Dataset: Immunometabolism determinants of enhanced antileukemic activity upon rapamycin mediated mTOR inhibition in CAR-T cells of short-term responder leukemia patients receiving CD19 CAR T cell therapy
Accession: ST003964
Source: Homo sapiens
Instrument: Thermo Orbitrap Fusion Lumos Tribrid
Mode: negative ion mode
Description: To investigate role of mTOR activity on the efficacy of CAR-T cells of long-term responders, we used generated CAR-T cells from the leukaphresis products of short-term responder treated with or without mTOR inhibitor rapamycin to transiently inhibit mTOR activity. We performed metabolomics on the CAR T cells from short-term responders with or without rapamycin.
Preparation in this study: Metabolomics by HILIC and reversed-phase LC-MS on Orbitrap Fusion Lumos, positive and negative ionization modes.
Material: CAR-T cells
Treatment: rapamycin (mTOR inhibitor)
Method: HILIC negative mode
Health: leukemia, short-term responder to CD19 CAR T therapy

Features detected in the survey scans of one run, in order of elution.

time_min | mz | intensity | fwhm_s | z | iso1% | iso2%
0.51 | 113.9943 | 1.7e5 | 3 | - | - | -
0.51 | 112.9893 | 1.2e5 | 31 | - | - | -
0.51 | 156.0014 | 1.2e5 | 60 | - | - | -
0.51 | 143.0350 | 5.1e4 | 51 | - | - | -
0.52 | 285.8880 | 2.1e5 | 53 | - | - | -
0.52 | 206.1550 | 9.1e4 | 61 | - | - | -
0.52 | 264.9402 | 7.1e4 | 59 | - | - | -
0.52 | 291.9699 | 4.9e4 | 31 | - | - | -
0.57 | 136.9912 | 1.1e5 | 60 | - | - | -
0.58 | 263.9400 | 4.2e5 | 60 | - | - | -
0.58 | 93.0095 | 3.9e5 | 2 | - | - | -
0.58 | 196.9944 | 1.9e5 | 60 | - | - | -
0.58 | 141.8948 | 1.6e5 | 3 | - | - | -
0.58 | 329.1525 | 7.2e4 | 49 | - | - | -
0.58 | 88.0150 | 6.9e4 | 14 | - | - | -
0.58 | 124.0019 | 5.3e4 | 5 | - | - | -
0.59 | 94.9807 | 4.9e5 | 61 | - | - | -
0.59 | 256.9611 | 1.5e5 | 52 | - | - | -
0.59 | 234.9211 | 4.8e4 | 51 | - | - | -
0.61 | 290.9687 | 3.2e5 | 55 | - | - | -
0.61 | 351.1347 | 7.5e4 | 52 | - | - | -
0.61 | 114.9206 | 6.5e4 | 9 | - | - | -
0.61 | 393.1722 | 4.1e4 | 9 | - | - | -
0.62 | 113.9943 | 1.8e5 | 7 | - | - | -
0.65 | 158.9459 | 9.0e4 | 42 | - | - | -
0.65 | 145.0870 | 5.1e4 | 56 | - | - | -
0.67 | 243.9313 | 6.1e4 | 3 | - | - | -
0.67 | 333.1557 | 4.4e4 | 40 | - | - | -
0.68 | 356.1716 | 9.4e4 | 53 | - | - | -
0.68 | 114.9205 | 5.9e4 | 3 | - | - | -
0.68 | 110.9758 | 4.1e4 | 20 | - | - | -
0.70 | 113.0608 | 8.6e4 | 61 | - | - | -
0.71 | 165.0193 | 1.8e5 | 70 | - | - | -
0.71 | 114.9204 | 6.4e4 | 3 | - | - | -
0.73 | 112.9900 | 1.3e5 | 37 | - | - | -
0.74 | 120.0166 | 7.3e4 | 60 | - | - | -
0.76 | 298.2468 | 5.2e4 | 57 | - | - | -
0.76 | 213.1133 | 4.7e4 | 53 | - | - | -
0.76 | 113.9943 | 1.8e5 | 6 | - | - | -
0.76 | 114.9204 | 5.1e4 | 8 | - | - | -
0.76 | 192.0232 | 4.8e4 | 53 | - | - | -
0.76 | 291.9699 | 4.8e4 | 19 | - | - | -
0.77 | 90.0098 | 1.1e5 | 3 | - | - | -
0.77 | 116.9236 | 9.6e4 | 5 | - | - | -
0.77 | 158.9313 | 8.0e4 | 19 | - | - | -
0.77 | 179.0714 | 6.8e4 | 59 | - | - | -
0.77 | 288.9765 | 6.0e4 | 49 | - | - | -
0.77 | 283.1917 | 4.8e4 | 50 | - | - | -
0.77 | 270.2156 | 4.6e4 | 42 | - | - | -
0.78 | 105.9605 | 2.5e5 | 3 | - | - | -
0.78 | 323.9612 | 9.1e4 | 59 | - | - | -
0.78 | 142.9441 | 4.4e4 | 47 | - | - | -
0.79 | 112.9809 | 9.9e4 | 5 | - | - | -
0.79 | 112.9814 | 8.9e4 | 13 | - | - | -
0.79 | 296.9815 | 6.2e4 | 52 | - | - | -
0.79 | 159.1027 | 4.9e4 | 53 | - | - | -
0.79 | 286.8883 | 4.6e4 | 47 | - | - | -
0.80 | 98.9491 | 1.1e5 | 11 | - | - | -
0.80 | 116.9242 | 1.1e5 | 13 | - | - | -
0.80 | 244.9760 | 4.5e4 | 52 | - | - | -
0.81 | 116.9331 | 1.3e5 | 8 | - | - | -
0.81 | 123.0200 | 8.1e4 | 5 | - | - | -
0.81 | 132.0203 | 7.4e4 | 3 | - | - | -
0.82 | 112.9900 | 1.2e5 | 16 | - | - | -
0.82 | 485.0003 | 5.9e4 | 51 | - | - | -
0.83 | 94.0047 | 1.6e5 | 4 | - | - | -
0.83 | 285.1168 | 1.2e5 | 4 | - | - | -
0.83 | 489.2779 | 9.5e4 | 4 | - | - | -
0.83 | 258.8643 | 8.4e4 | 23 | - | - | -
0.83 | 461.2101 | 8.0e4 | 3 | - | - | -
0.83 | 288.0095 | 7.7e4 | 6 | - | - | -
0.83 | 341.1793 | 6.0e4 | 15 | - | - | -
0.83 | 367.3583 | 5.3e4 | 55 | - | - | -
0.83 | 341.2698 | 4.4e4 | 43 | - | - | -
0.84 | 441.2033 | 2.9e5 | 4 | 1 | 32 | -
0.84 | 239.0672 | 7.2e4 | 19 | - | - | -
0.85 | 93.0095 | 4.3e5 | 8 | - | - | -
0.85 | 113.9942 | 1.5e5 | 4 | - | - | -
0.85 | 283.0681 | 9.0e4 | 4 | - | - | -
0.85 | 337.3114 | 4.9e4 | 55 | - | - | -
0.85 | 117.9326 | 4.4e4 | 6 | - | - | -
0.85 | 327.1636 | 4.3e4 | 35 | - | - | -
0.86 | 249.0228 | 2.3e5 | 4 | - | - | -
0.86 | 116.9334 | 1.4e5 | 13 | - | - | -
0.86 | 158.9467 | 9.4e4 | 35 | - | - | -
0.86 | 283.1190 | 5.3e4 | 9 | - | - | -
0.86 | 185.0455 | 4.6e4 | 49 | - | - | -
0.87 | 114.0197 | 1.8e5 | 70 | - | - | -
0.87 | 116.9246 | 1.1e5 | 7 | - | - | -
0.87 | 112.9821 | 1.1e5 | 5 | - | - | -
0.87 | 316.8901 | 4.1e4 | 12 | - | - | -
0.88 | 163.0260 | 1.2e5 | 4 | - | - | -
0.88 | 307.1553 | 8.7e4 | 5 | - | - | -
0.88 | 223.0203 | 5.3e4 | 11 | - | - | -
0.88 | 188.9864 | 4.7e4 | 3 | - | - | -
0.89 | 116.9322 | 1.3e5 | 4 | - | - | -
0.89 | 114.9205 | 7.1e4 | 7 | - | - | -
0.89 | 377.2734 | 4.4e4 | 2 | - | - | -
0.90 | 298.1296 | 3.5e5 | 3 | 1 | 18 | -
0.90 | 477.2894 | 8.8e4 | 3 | - | - | -
0.90 | 162.9824 | 6.9e4 | 9 | - | - | -
0.90 | 116.9348 | 5.7e4 | 6 | - | - | -
0.91 | 349.2417 | 9.2e4 | 4 | - | - | -
0.91 | 223.7984 | 6.7e4 | 17 | - | - | -
0.91 | 335.2254 | 4.9e4 | 3 | - | - | -
0.92 | 321.2106 | 3.3e5 | 3 | 1 | 16 | -
0.92 | 130.9442 | 5.8e4 | 52 | - | - | -
0.93 | 307.1949 | 3.8e5 | 3 | 1 | 17 | -
0.93 | 337.2055 | 3.2e5 | 3 | 1 | 21 | -
0.93 | 135.9710 | 2.5e5 | 13 | - | - | -
0.93 | 160.9373 | 2.5e5 | 37 | - | - | -
0.93 | 351.2210 | 2.1e5 | 4 | - | - | -
0.93 | 295.1747 | 8.2e4 | 2 | - | - | -
0.93 | 153.8686 | 4.1e4 | 7 | - | - | -
0.94 | 323.1897 | 3.4e5 | 3 | - | - | -
0.94 | 172.9914 | 1.9e5 | 3 | - | - | -
0.94 | 191.1078 | 1.1e5 | 71 | - | - | -
0.94 | 232.9750 | 5.0e4 | 9 | - | - | -
0.94 | 165.0557 | 4.5e4 | 55 | - | - | -
0.95 | 168.9894 | 1.5e5 | 3 | - | - | -
0.95 | 212.9792 | 9.3e4 | 3 | - | - | -
0.95 | 261.1496 | 8.9e4 | 3 | - | - | -
0.95 | 299.1865 | 4.1e4 | 40 | - | - | -
0.96 | 381.2316 | 1.5e5 | 3 | - | - | -
0.96 | 235.0645 | 8.5e4 | 2 | - | - | -
0.97 | 113.9943 | 1.7e5 | 7 | - | - | -
0.97 | 367.2159 | 1.6e5 | 4 | - | - | -
0.97 | 664.3095 | 6.1e4 | 2 | - | - | -
0.97 | 208.9843 | 4.3e4 | 55 | - | - | -
0.97 | 144.9918 | 4.1e4 | 54 | - | - | -
0.98 | 114.9346 | 4.4e5 | 2 | - | - | -
0.98 | 353.2004 | 2.9e5 | 3 | - | - | -
0.98 | 697.5628 | 1.8e5 | 4 | 1 | 59 | -
0.98 | 160.9115 | 1.3e5 | 11 | - | - | -
0.98 | 669.2970 | 9.6e4 | 4 | - | - | -
0.98 | 703.5524 | 9.1e4 | 2 | - | - | -
0.98 | 636.2779 | 6.1e4 | 2 | - | - | -
0.98 | 185.9624 | 5.5e4 | 50 | - | - | -
0.98 | 150.0020 | 4.5e4 | 10 | - | - | -
0.99 | 235.1214 | 2.5e5 | 42 | - | - | -
0.99 | 150.0092 | 2.3e5 | 5 | - | - | -
0.99 | 91.9572 | 1.1e5 | 7 | - | - | -
0.99 | 288.0095 | 9.4e4 | 5 | - | - | -
0.99 | 183.0045 | 6.2e4 | 25 | - | - | -
0.99 | 161.0456 | 4.8e4 | 5 | - | - | -
0.99 | 168.0372 | 4.4e4 | 4 | - | - | -
1.00 | 699.5778 | 2.8e5 | 5 | 1 | 42 | -
1.00 | 255.1602 | 1.2e5 | 4 | - | - | -
1.00 | 92.9650 | 1.1e5 | 7 | - | - | -
1.00 | 239.0236 | 1.0e5 | 5 | - | - | -
1.00 | 409.3114 | 1.0e5 | 2 | - | - | -
1.00 | 305.9868 | 7.4e4 | 8 | - | - | -
1.00 | 671.5471 | 6.2e4 | 4 | - | - | -
1.00 | 269.1394 | 5.2e4 | 23 | - | - | -
1.00 | 135.0506 | 5.0e4 | 33 | - | - | -
1.00 | 342.9679 | 4.9e4 | 4 | - | - | -
1.00 | 293.1952 | 4.7e4 | 4 | - | - | -
1.00 | 111.0452 | 4.6e4 | 59 | - | - | -
1.00 | 126.0560 | 4.3e4 | 25 | - | - | -
1.01 | 77.3690 | 3.9e5 | 4 | - | - | -
1.01 | 352.2130 | 2.7e5 | 17 | - | - | -
1.01 | 288.0133 | 2.2e5 | 59 | - | - | -
1.01 | 681.2968 | 1.7e5 | 5 | 1 | 54 | -
1.01 | 397.2256 | 1.4e5 | 4 | - | - | -
1.01 | 729.5896 | 1.2e5 | 4 | 1 | 58 | -
1.01 | 203.9731 | 1.0e5 | 77 | - | - | -
1.01 | 215.0147 | 9.8e4 | 26 | - | - | -
1.01 | 459.3270 | 8.8e4 | 2 | - | - | -
1.01 | 757.6197 | 8.2e4 | 3 | - | - | -
1.01 | 173.8277 | 8.1e4 | 4 | - | - | -
1.01 | 221.0308 | 7.7e4 | 48 | - | - | -
1.01 | 114.9207 | 6.7e4 | 8 | - | - | -
1.01 | 96.0091 | 6.0e4 | 59 | - | - | -
1.01 | 462.1353 | 5.5e4 | 7 | - | - | -
1.01 | 621.1785 | 5.4e4 | 4 | - | - | -
1.01 | 222.0771 | 5.3e4 | 11 | - | - | -
1.02 | 287.9794 | 2.8e5 | 35 | - | - | -
1.02 | 225.0620 | 2.1e5 | 6 | - | - | -
1.02 | 281.0701 | 8.2e4 | 3 | - | - | -
1.02 | 387.0972 | 8.1e4 | 2 | - | - | -
1.02 | 465.2883 | 6.1e4 | 3 | - | - | -
1.02 | 167.0445 | 6.1e4 | 5 | - | - | -
1.02 | 116.0100 | 5.7e4 | 22 | - | - | -
1.02 | 173.0819 | 5.6e4 | 59 | - | - | -
1.02 | 209.0307 | 5.2e4 | 4 | - | - | -
1.02 | 257.1759 | 5.2e4 | 57 | - | - | -
1.02 | 113.0357 | 4.7e4 | 58 | - | - | -
1.02 | 168.0411 | 4.4e4 | 4 | - | - | -
1.03 | 429.1079 | 4.2e5 | 4 | 1 | 35 | 18
1.03 | 341.9660 | 3.0e5 | 6 | - | - | -
1.03 | 167.0201 | 2.2e5 | 9 | - | - | -
1.03 | 396.2180 | 1.8e5 | 4 | - | - | -
1.03 | 271.9630 | 1.2e5 | 24 | - | - | -
1.03 | 226.0072 | 1.0e5 | 4 | - | - | -
1.03 | 474.9644 | 8.8e4 | 45 | 1 | 51 | -
1.03 | 227.0046 | 7.1e4 | 4 | - | - | -
1.03 | 236.1246 | 4.1e4 | 8 | - | - | -
1.04 | 637.1742 | 4.0e5 | 4 | 1 | 32 | -
1.04 | 443.2476 | 3.4e5 | 3 | 1 | 36 | -
1.04 | 287.9756 | 2.4e5 | 374 | - | - | -
